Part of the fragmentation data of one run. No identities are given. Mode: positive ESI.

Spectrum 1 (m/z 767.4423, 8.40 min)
peak_mz: 102.0991,685.4380,686.4403,687.4459
intensity: 0.24,1.00,0.49,0.10

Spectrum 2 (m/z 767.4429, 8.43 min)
peak_mz: 102.0994,685.4373,686.4403,687.4458
intensity: 0.24,1.00,0.44,0.13

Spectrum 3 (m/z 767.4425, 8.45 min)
peak_mz: 102.0988,685.4373,686.4407,687.4449
intensity: 0.31,1.00,0.51,0.10

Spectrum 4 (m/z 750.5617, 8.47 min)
peak_mz: 88.0813,685.4371,686.4401,687.4420
intensity: 0.10,1.00,0.29,0.06

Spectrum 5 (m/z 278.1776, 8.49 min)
peak_mz: 84.0501,91.0235,92.0266,105.0419,115.0282,117.0429,129.0441,155.0633,178.0561,179.0650,191.0657,192.0710,193.0800,203.0685,204.0730,205.0832,217.0852,218.0928,219.0971,233.1160,234.1174,278.1760
intensity: 0.07,0.40,0.09,0.56,0.19,0.73,0.26,0.35,0.22,0.29,1.00,0.21,0.14,0.34,0.32,0.58,0.10,0.60,0.10,0.58,0.09,0.25

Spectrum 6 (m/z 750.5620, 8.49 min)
peak_mz: 88.0815,685.4375,686.4385,687.4435
intensity: 0.17,1.00,0.27,0.05

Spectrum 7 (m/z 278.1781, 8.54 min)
peak_mz: 91.0244,92.0269,105.0419,115.0279,117.0435,118.0464,129.0431,141.0475,155.0625,178.0586,179.0638,191.0670,192.0738,203.0677,204.0762,205.0824,206.0872,217.0853,218.0927,219.0956,233.1164,278.1774
intensity: 0.43,0.09,0.47,0.08,0.60,0.09,0.13,0.12,0.28,0.30,0.32,1.00,0.32,0.30,0.21,0.45,0.08,0.15,0.64,0.09,0.65,0.20

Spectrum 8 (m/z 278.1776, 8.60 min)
peak_mz: 91.0241,105.0421,115.0284,117.0433,118.0459,129.0445,153.0474,155.0631,178.0574,179.0643,191.0670,192.0709,193.0825,203.0667,204.0737,205.0824,217.0844,218.0923,219.0944,233.1164,234.1208,278.1754
intensity: 0.42,0.50,0.11,0.65,0.09,0.34,0.10,0.41,0.34,0.46,1.00,0.26,0.18,0.43,0.30,0.59,0.18,0.82,0.11,0.75,0.22,0.24

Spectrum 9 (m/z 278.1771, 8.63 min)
peak_mz: 91.0244,105.0410,115.0267,117.0426,129.0456,141.0452,155.0625,156.0652,178.0581,179.0636,180.0682,191.0663,192.0730,193.0816,203.0652,204.0733,205.0821,217.0820,218.0916,219.0941,233.1161,278.1754
intensity: 0.47,0.44,0.17,0.70,0.26,0.08,0.40,0.07,0.30,0.49,0.13,1.00,0.22,0.20,0.31,0.38,0.58,0.18,0.67,0.07,0.60,0.31

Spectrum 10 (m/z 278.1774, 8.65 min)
peak_mz: 91.0239,105.0412,115.0270,117.0422,118.0459,129.0438,155.0624,178.0566,179.0652,191.0659,192.0710,193.0805,203.0659,204.0742,205.0826,217.0845,218.0903,219.0965,231.1013,233.1171,234.1189,278.1757
intensity: 0.62,0.57,0.17,0.73,0.09,0.33,0.50,0.38,0.35,1.00,0.26,0.13,0.33,0.48,0.46,0.16,0.54,0.11,0.09,0.81,0.15,0.35

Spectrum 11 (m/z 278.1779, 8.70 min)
peak_mz: 84.0480,91.0238,105.0413,115.0271,117.0428,129.0442,141.0454,155.0631,178.0576,179.0647,190.0584,191.0659,192.0734,193.0807,203.0682,204.0748,205.0821,217.0831,218.0921,219.0972,233.1162,278.1765
intensity: 0.10,0.36,0.44,0.13,0.45,0.17,0.10,0.41,0.20,0.20,0.08,1.00,0.20,0.16,0.27,0.19,0.43,0.07,0.56,0.09,0.47,0.20

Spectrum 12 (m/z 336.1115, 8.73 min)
peak_mz: 104.9647,176.0459,186.9777,308.0811,336.1111
intensity: 0.53,0.06,0.09,0.07,1.00

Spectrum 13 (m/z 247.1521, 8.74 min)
peak_mz: 107.0313,124.0609,125.0639,148.0619,165.0912,176.9937
intensity: 0.11,1.00,0.07,0.18,0.06,0.04

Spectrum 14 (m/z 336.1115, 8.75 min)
peak_mz: 64.9432,90.9457,104.9640,172.9554,186.9754,308.0826,336.1117
intensity: 0.04,0.06,0.53,0.04,0.11,0.04,1.00

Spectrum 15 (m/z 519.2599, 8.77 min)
peak_mz: 90.9473,104.9652,176.0462,176.9930,186.9761,191.0094,240.9479,287.0737,304.9657,371.1572,517.3707,519.2587
intensity: 0.03,0.05,0.04,0.02,0.02,0.02,0.02,0.02,0.02,0.02,0.08,1.00

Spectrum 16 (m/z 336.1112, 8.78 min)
peak_mz: 71.9486,90.9458,104.9639,175.0108,186.9751,308.0763,336.1107
intensity: 0.04,0.10,0.54,0.04,0.09,0.10,1.00

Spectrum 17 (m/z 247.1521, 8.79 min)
peak_mz: 105.0018,107.0327,124.0608,125.0651,148.0629,165.0907,193.0711
intensity: 0.06,0.11,1.00,0.06,0.25,0.18,0.05

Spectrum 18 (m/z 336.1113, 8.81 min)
peak_mz: 90.9478,104.9638,176.0401,186.9749,249.0993,254.9665,336.1109
intensity: 0.04,0.24,0.03,0.09,0.03,0.03,1.00

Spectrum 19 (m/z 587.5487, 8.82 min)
peak_mz: 90.9463,104.9626,132.9632,166.9864,172.9589,175.0144,176.0468,176.9895,186.9754,214.9528,277.1251,519.2579,520.2617,585.5349,587.5481
intensity: 0.02,0.04,0.02,0.02,0.04,0.02,0.04,0.02,0.03,0.03,0.02,0.38,0.09,0.22,1.00

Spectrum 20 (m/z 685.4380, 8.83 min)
peak_mz: 685.4380
intensity: 1.00

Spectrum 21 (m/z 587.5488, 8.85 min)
peak_mz: 104.9642,132.9630,172.9581,175.0138,176.0426,186.9756,295.1419,519.2584,520.2622,585.4615,585.5335,587.5484
intensity: 0.07,0.02,0.08,0.03,0.04,0.03,0.02,0.37,0.14,0.02,0.17,1.00

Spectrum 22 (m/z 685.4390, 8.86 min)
peak_mz: 685.4384
intensity: 1.00

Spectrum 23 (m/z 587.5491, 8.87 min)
peak_mz: 90.9464,104.9642,132.9607,134.9796,146.9788,156.9684,158.9432,172.9575,176.0472,176.9927,186.9766,209.9259,210.0342,240.9530,514.4598,519.2604,520.2612,521.2650,585.5298,587.5483
intensity: 0.04,0.04,0.03,0.02,0.02,0.02,0.02,0.05,0.05,0.04,0.02,0.02,0.02,0.02,0.03,0.38,0.14,0.04,0.19,1.00

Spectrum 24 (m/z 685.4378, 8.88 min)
peak_mz: 685.4375
intensity: 1.00

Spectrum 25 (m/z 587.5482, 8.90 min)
peak_mz: 104.9629,172.9599,175.0126,176.0450,186.9773,514.4628,519.2578,520.2666,521.2697,584.3244,584.5191,585.4023,585.4618,585.5289,587.5472
intensity: 0.06,0.04,0.02,0.04,0.03,0.02,0.36,0.11,0.03,0.02,0.03,0.02,0.02,0.18,1.00

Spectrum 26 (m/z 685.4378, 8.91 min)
peak_mz: 685.4372
intensity: 1.00

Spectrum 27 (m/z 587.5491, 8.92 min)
peak_mz: 90.9454,104.9630,123.0151,123.0925,158.9422,172.9606,184.8696,186.9740,189.0327,315.1806,519.2610,520.2610,521.2667,585.5305,587.5478
intensity: 0.03,0.07,0.03,0.02,0.03,0.05,0.02,0.04,0.03,0.03,0.48,0.17,0.02,0.21,1.00

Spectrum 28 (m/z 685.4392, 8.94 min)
peak_mz: 685.4390
intensity: 1.00

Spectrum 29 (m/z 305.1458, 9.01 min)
peak_mz: 90.9465,104.9636,172.9570,303.1321,305.1443
intensity: 0.17,0.23,0.10,0.05,1.00

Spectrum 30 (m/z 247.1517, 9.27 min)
peak_mz: 107.0323,124.0609,125.0641,148.0635,165.0914
intensity: 0.08,1.00,0.05,0.24,0.10

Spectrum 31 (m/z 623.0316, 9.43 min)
peak_mz: 269.9221,289.9321,290.9149,311.9386,331.9430,351.9514,353.9447,393.9634,395.9597,413.9699,415.9658,455.9843,457.9785,475.9893,477.9850,478.9832,540.0041,541.0060,558.0151,623.0306
intensity: 0.05,0.08,0.05,0.05,0.11,0.09,0.06,0.21,0.04,0.15,0.13,0.20,0.06,0.21,0.41,0.04,1.00,0.09,0.30,0.82

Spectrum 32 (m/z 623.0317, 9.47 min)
peak_mz: 274.9179,287.9355,289.9311,290.9141,331.9438,333.9377,349.9563,351.9525,353.9478,373.9564,393.9641,395.9589,413.9709,415.9666,455.9823,457.9773,475.9892,477.9850,540.0035,541.0068,558.0147,623.0301
intensity: 0.04,0.05,0.08,0.05,0.11,0.04,0.04,0.09,0.05,0.04,0.25,0.05,0.15,0.15,0.19,0.05,0.24,0.42,1.00,0.10,0.31,0.82

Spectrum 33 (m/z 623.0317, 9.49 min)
peak_mz: 125.9655,269.9232,289.9323,311.9366,331.9430,333.9383,351.9530,353.9455,373.9566,393.9631,395.9590,413.9702,415.9670,455.9832,457.9777,475.9895,477.9849,478.9864,540.0036,541.0038,558.0148,623.0313
intensity: 0.05,0.04,0.06,0.05,0.12,0.05,0.11,0.06,0.05,0.24,0.07,0.15,0.16,0.22,0.07,0.24,0.42,0.05,1.00,0.08,0.32,0.90

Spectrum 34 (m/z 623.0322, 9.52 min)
peak_mz: 269.9237,287.9338,289.9326,290.9138,291.9254,329.9478,331.9441,351.9520,353.9456,373.9543,393.9640,395.9608,413.9706,415.9654,455.9821,457.9787,475.9894,477.9844,540.0034,541.0079,558.0152,623.0316
intensity: 0.05,0.04,0.08,0.05,0.05,0.05,0.12,0.09,0.04,0.05,0.27,0.05,0.16,0.13,0.22,0.07,0.25,0.41,1.00,0.10,0.36,0.81

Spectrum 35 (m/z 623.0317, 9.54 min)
peak_mz: 269.9240,287.9348,289.9312,290.9162,291.9272,331.9444,349.9547,351.9513,353.9481,373.9544,393.9626,395.9592,413.9709,415.9654,455.9818,457.9791,475.9899,477.9856,540.0042,541.0055,558.0153,623.0319
intensity: 0.05,0.05,0.07,0.05,0.04,0.14,0.04,0.08,0.06,0.05,0.23,0.04,0.17,0.14,0.20,0.06,0.26,0.39,1.00,0.11,0.36,0.81

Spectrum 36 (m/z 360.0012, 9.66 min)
peak_mz: 98.9467,110.0430,116.9583,134.9724,148.9890,150.9122,216.9304,234.9440,252.9577,256.9506,274.9614,278.9574,292.9738,293.9735,294.9777,296.9659,317.0476,319.0452,356.9158
intensity: 0.23,0.15,0.06,0.04,0.07,0.06,0.10,0.13,0.14,0.40,0.55,0.08,1.00,0.06,0.05,0.06,0.11,0.06,0.05

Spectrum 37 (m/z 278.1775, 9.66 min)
peak_mz: 84.0495,91.0239,98.9464,105.0409,116.9587,117.0432,129.0439,141.0466,155.0629,178.0568,179.0639,191.0666,192.0718,203.0666,204.0749,205.0823,217.0836,218.0907,219.0971,233.1170,234.1203,278.1775
intensity: 0.12,0.34,0.40,0.60,0.17,0.70,0.14,0.13,0.31,0.22,0.43,1.00,0.33,0.22,0.30,0.60,0.18,0.51,0.13,0.79,0.13,0.34

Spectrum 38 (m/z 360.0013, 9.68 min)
peak_mz: 84.0519,98.9459,104.9653,110.0438,116.9583,129.0768,130.9771,134.9730,191.0028,202.9145,216.9321,223.1390,234.9479,252.9562,256.9506,274.9624,292.9744,293.9811,301.0312,310.9847,317.0483,319.0434
intensity: 0.06,0.16,0.06,0.05,0.09,0.09,0.08,0.08,0.08,0.07,0.08,0.06,0.07,0.20,0.48,0.46,1.00,0.09,0.06,0.09,0.25,0.08

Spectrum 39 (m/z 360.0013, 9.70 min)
peak_mz: 70.0321,84.0487,98.9465,110.0439,116.9588,130.9762,148.9886,152.9831,162.0768,202.9143,216.9308,234.9412,252.9550,256.9507,260.9451,274.9611,278.9520,292.9739,293.9782,294.9762,317.0492,319.0388
intensity: 0.04,0.05,0.17,0.13,0.04,0.08,0.08,0.05,0.05,0.05,0.08,0.04,0.11,0.26,0.04,0.46,0.05,1.00,0.07,0.07,0.15,0.09

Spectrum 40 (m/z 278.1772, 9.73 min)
peak_mz: 91.0233,98.9463,105.0418,115.0263,116.9583,117.0428,129.0449,155.0623,178.0589,179.0644,191.0660,192.0700,193.0830,203.0683,204.0728,205.0830,217.0822,218.0911,219.0977,233.1156,234.1198,278.1746
intensity: 0.43,0.35,0.58,0.16,0.18,0.69,0.40,0.36,0.47,0.37,1.00,0.22,0.23,0.35,0.32,0.60,0.18,0.76,0.13,0.86,0.13,0.22

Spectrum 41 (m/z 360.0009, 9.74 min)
peak_mz: 70.0325,84.0488,98.9473,110.0425,116.9586,120.0559,129.0776,130.9748,136.0527,148.9892,216.9335,234.9411,238.9429,252.9566,256.9517,274.9617,292.9749,293.9746,310.9853,317.0445,319.0420,321.0295
intensity: 0.10,0.09,0.32,0.19,0.11,0.10,0.11,0.11,0.11,0.11,0.09,0.09,0.09,0.13,0.33,0.59,1.00,0.08,0.08,0.17,0.10,0.09

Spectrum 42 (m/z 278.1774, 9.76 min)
peak_mz: 91.0241,98.9461,105.0414,110.0433,115.0287,116.9588,117.0434,129.0440,155.0624,178.0560,179.0644,191.0662,192.0708,193.0804,203.0676,204.0742,205.0831,218.0917,219.0959,233.1155,234.1202,278.1771
intensity: 0.56,0.53,0.60,0.15,0.22,0.19,0.72,0.33,0.50,0.36,0.45,1.00,0.39,0.18,0.41,0.38,0.57,0.92,0.17,0.70,0.16,0.26

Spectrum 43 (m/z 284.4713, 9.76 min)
peak_mz: 70.0317,83.0295,93.0142,98.9461,110.0433,111.0490,112.0597,115.0589,152.0471,156.0546,162.0803,167.0730,169.0770,185.0826,207.1079,211.1017,212.1057,217.0917,228.1299,231.1078,235.1030,262.9768
intensity: 0.13,0.06,0.05,0.11,1.00,0.07,0.05,0.06,0.08,0.38,0.07,0.05,0.11,0.13,0.15,0.48,0.06,0.14,0.10,0.08,0.28,0.06

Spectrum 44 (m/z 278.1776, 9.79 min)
peak_mz: 91.0248,98.9462,105.0412,110.0428,115.0275,117.0433,129.0439,141.0444,155.0628,178.0568,179.0638,191.0656,192.0713,203.0667,204.0747,205.0817,217.0855,218.0909,219.0944,233.1156,237.0472,278.1751
intensity: 0.44,0.19,0.51,0.14,0.15,0.63,0.17,0.11,0.37,0.24,0.25,1.00,0.20,0.28,0.24,0.49,0.12,0.58,0.12,0.52,0.12,0.26

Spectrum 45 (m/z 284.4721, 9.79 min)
peak_mz: 70.0317,93.0158,98.9474,110.0433,111.0442,112.0591,116.9597,138.0420,156.0543,162.0795,169.0787,198.9468,207.1060,211.1021,212.1012,217.0892,228.1288,231.1103,235.1023,253.1162,259.0215,266.1535
intensity: 0.21,0.08,0.08,1.00,0.07,0.10,0.06,0.06,0.53,0.05,0.10,0.05,0.08,0.48,0.08,0.10,0.12,0.09,0.23,0.09,0.05,0.05

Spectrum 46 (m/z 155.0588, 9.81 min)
peak_mz: 70.0319,70.9081,70.9248,72.9035,82.0345,85.0080,90.9170,92.8705,98.0315,98.9472,99.0606,100.9151,109.0489,113.9360,116.9583,125.0450,127.0613,132.9334,142.9300,150.9449,155.0575
intensity: 0.42,0.09,0.19,1.00,0.25,0.08,0.19,0.04,0.10,0.06,0.06,0.06,0.12,0.06,0.06,0.06,0.08,0.48,0.08,0.36,0.28

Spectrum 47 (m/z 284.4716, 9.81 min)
peak_mz: 70.0317,83.0267,93.0144,98.9473,110.0436,112.0586,115.0614,138.0412,151.0622,156.0541,162.0801,166.0387,169.0769,176.0976,185.0834,207.1066,211.1015,212.1028,217.0906,228.1289,231.1074,235.1017
intensity: 0.14,0.06,0.09,0.08,1.00,0.09,0.07,0.07,0.06,0.51,0.11,0.08,0.09,0.07,0.15,0.09,0.63,0.06,0.09,0.15,0.11,0.28

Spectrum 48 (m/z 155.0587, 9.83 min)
peak_mz: 70.0321,70.9244,71.8958,72.9042,82.0329,83.0375,85.0077,88.9203,90.9179,98.0331,100.9159,107.0325,108.9300,109.0484,110.0314,114.9211,127.0602,130.9369,132.9322,142.9289,150.9450,155.0590
intensity: 0.31,0.14,0.04,1.00,0.18,0.04,0.04,0.05,0.23,0.06,0.07,0.05,0.04,0.09,0.05,0.06,0.11,0.06,0.38,0.05,0.32,0.26

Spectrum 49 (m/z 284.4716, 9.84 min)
peak_mz: 70.0321,84.0494,93.0142,98.9465,110.0434,111.0451,112.0593,115.0607,141.0774,156.0550,162.0816,167.1090,169.0781,185.0833,207.1068,211.1013,212.0997,217.0896,228.1310,231.1080,235.1023,253.1152
intensity: 0.09,0.05,0.05,0.05,1.00,0.06,0.09,0.04,0.04,0.43,0.08,0.04,0.09,0.07,0.07,0.43,0.05,0.08,0.10,0.08,0.27,0.04

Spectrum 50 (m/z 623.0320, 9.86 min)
peak_mz: 125.9658,269.9233,289.9314,290.9150,291.9265,331.9447,333.9392,351.9519,353.9475,373.9550,393.9639,395.9601,413.9709,415.9666,455.9824,457.9788,475.9899,477.9850,540.0041,541.0072,558.0143,623.0315
intensity: 0.04,0.06,0.08,0.06,0.05,0.14,0.05,0.10,0.05,0.05,0.26,0.05,0.17,0.15,0.21,0.08,0.26,0.41,1.00,0.11,0.35,0.84

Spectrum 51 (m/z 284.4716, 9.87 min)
peak_mz: 70.0314,93.0142,95.0302,98.9472,110.0436,111.0450,112.0603,115.0608,138.0410,156.0542,162.0825,166.0393,169.0766,185.0824,207.1072,211.1007,212.1015,217.0906,228.1289,231.1096,235.1032,253.1128
intensity: 0.14,0.07,0.05,0.05,1.00,0.06,0.08,0.05,0.06,0.39,0.16,0.07,0.08,0.05,0.09,0.55,0.05,0.12,0.18,0.10,0.28,0.07

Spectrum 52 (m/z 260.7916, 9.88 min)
peak_mz: 70.0323,93.0151,98.9463,99.9484,110.0433,112.0594,116.9594,134.9722,139.9772,148.9871,152.9837,156.0537,157.9896,158.9751,162.0803,176.9873,194.9980,195.0680,207.1067,235.1034
intensity: 0.10,0.05,1.00,0.05,0.41,0.04,0.38,0.19,0.05,0.05,0.09,0.24,0.07,0.11,0.07,0.13,0.08,0.05,0.09,0.12

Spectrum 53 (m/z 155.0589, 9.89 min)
peak_mz: 70.0317,70.9236,72.9040,82.0343,83.0408,85.0102,88.9374,90.9176,98.0317,98.9464,100.9151,108.9296,109.0448,110.0332,114.9213,127.0615,132.9335,142.9305,148.9506,150.9468,153.0425,155.0596
intensity: 0.37,0.15,1.00,0.23,0.07,0.06,0.07,0.26,0.09,0.11,0.06,0.06,0.07,0.06,0.06,0.16,0.40,0.10,0.06,0.29,0.09,0.35

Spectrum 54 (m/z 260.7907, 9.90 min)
peak_mz: 98.9463,99.9491,102.9399,110.0434,111.0502,116.9585,134.9720,139.9767,152.9847,156.0534,157.9893,158.9736,162.0795,176.9856,195.0002,195.0684,202.0254,217.0929,235.0494,235.1027
intensity: 1.00,0.04,0.06,0.41,0.06,0.39,0.17,0.07,0.13,0.18,0.04,0.14,0.09,0.14,0.12,0.05,0.04,0.05,0.05,0.12

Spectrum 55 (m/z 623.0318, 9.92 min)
peak_mz: 269.9236,287.9364,289.9308,290.9150,291.9264,329.9477,331.9442,333.9393,351.9509,353.9478,373.9566,393.9637,413.9705,415.9657,455.9829,457.9788,475.9895,477.9855,540.0037,541.0058,558.0142,623.0311
intensity: 0.05,0.05,0.08,0.05,0.05,0.05,0.14,0.05,0.11,0.05,0.05,0.26,0.17,0.14,0.22,0.06,0.26,0.41,1.00,0.09,0.34,0.80

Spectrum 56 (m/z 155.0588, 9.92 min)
peak_mz: 70.0313,70.9252,72.9037,82.0335,85.0082,90.9170,98.0319,98.9467,100.9137,108.9291,109.0471,125.0449,127.0617,128.9244,132.9329,142.9317,150.9459,155.0581
intensity: 0.44,0.08,1.00,0.16,0.07,0.37,0.07,0.06,0.11,0.06,0.06,0.05,0.12,0.04,0.36,0.07,0.24,0.26

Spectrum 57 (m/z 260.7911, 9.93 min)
peak_mz: 70.0314,98.9459,110.0428,116.9595,134.9720,152.9846,156.0551,157.9887,158.9760,162.0806,176.9874,194.9964,200.9598,207.1054,235.1033,237.0475
intensity: 0.09,1.00,0.31,0.50,0.15,0.07,0.18,0.05,0.08,0.08,0.15,0.09,0.05,0.09,0.10,0.04

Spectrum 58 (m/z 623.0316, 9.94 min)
peak_mz: 125.9658,269.9231,289.9316,290.9144,291.9263,329.9481,331.9441,351.9511,353.9469,373.9569,393.9632,395.9602,413.9706,415.9655,455.9832,457.9789,475.9904,477.9855,540.0038,541.0076,558.0156,623.0320
intensity: 0.05,0.05,0.08,0.06,0.06,0.05,0.13,0.11,0.06,0.06,0.24,0.05,0.15,0.14,0.21,0.07,0.25,0.38,1.00,0.08,0.35,0.82

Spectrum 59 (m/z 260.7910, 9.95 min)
peak_mz: 95.0310,98.9462,99.9482,110.0435,116.9592,120.0563,130.9749,134.9723,148.9889,152.9842,156.0538,157.9923,158.9739,162.0811,176.9864,194.9998,207.1085,235.1034
intensity: 0.06,1.00,0.05,0.33,0.47,0.05,0.05,0.21,0.06,0.11,0.20,0.06,0.09,0.06,0.11,0.09,0.08,0.10

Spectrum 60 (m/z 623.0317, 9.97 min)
peak_mz: 269.9237,287.9346,289.9307,290.9157,309.9394,331.9434,333.9406,351.9510,353.9460,373.9568,393.9630,395.9592,413.9711,415.9661,455.9820,457.9788,475.9892,477.9851,540.0037,541.0055,558.0146,623.0310
intensity: 0.05,0.05,0.08,0.05,0.05,0.12,0.04,0.10,0.05,0.05,0.26,0.04,0.17,0.15,0.21,0.06,0.26,0.38,1.00,0.09,0.34,0.79

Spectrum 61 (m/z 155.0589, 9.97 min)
peak_mz: 70.0312,70.9247,72.9044,81.0124,82.0334,83.8975,85.0093,88.9372,90.9163,98.0302,100.9144,109.0487,114.9215,116.9632,127.0594,132.9343,133.9384,142.9300,150.9455,155.0599
intensity: 0.49,0.10,1.00,0.04,0.28,0.07,0.11,0.05,0.16,0.07,0.05,0.06,0.06,0.06,0.19,0.25,0.06,0.07,0.27,0.44

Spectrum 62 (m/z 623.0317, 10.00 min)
peak_mz: 125.9659,269.9235,287.9353,289.9308,290.9160,329.9492,331.9439,333.9412,351.9514,353.9475,393.9636,395.9595,413.9706,415.9660,455.9830,457.9793,475.9895,477.9847,540.0042,541.0063,558.0152,623.0316
intensity: 0.05,0.06,0.06,0.08,0.06,0.05,0.13,0.05,0.10,0.06,0.27,0.05,0.16,0.17,0.23,0.08,0.25,0.40,1.00,0.10,0.35,0.83

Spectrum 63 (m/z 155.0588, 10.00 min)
peak_mz: 70.0315,70.9244,71.9192,72.9044,73.9034,82.0339,85.0108,90.9186,98.0316,98.9480,100.9151,108.9305,113.9335,114.9220,127.0604,130.9379,132.9321,142.9278,148.9476,150.9447,155.0595
intensity: 0.40,0.09,0.05,1.00,0.06,0.21,0.08,0.34,0.07,0.05,0.10,0.06,0.04,0.05,0.18,0.09,0.29,0.07,0.05,0.26,0.44

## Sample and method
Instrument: impact HD
Run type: pooled QC
Study: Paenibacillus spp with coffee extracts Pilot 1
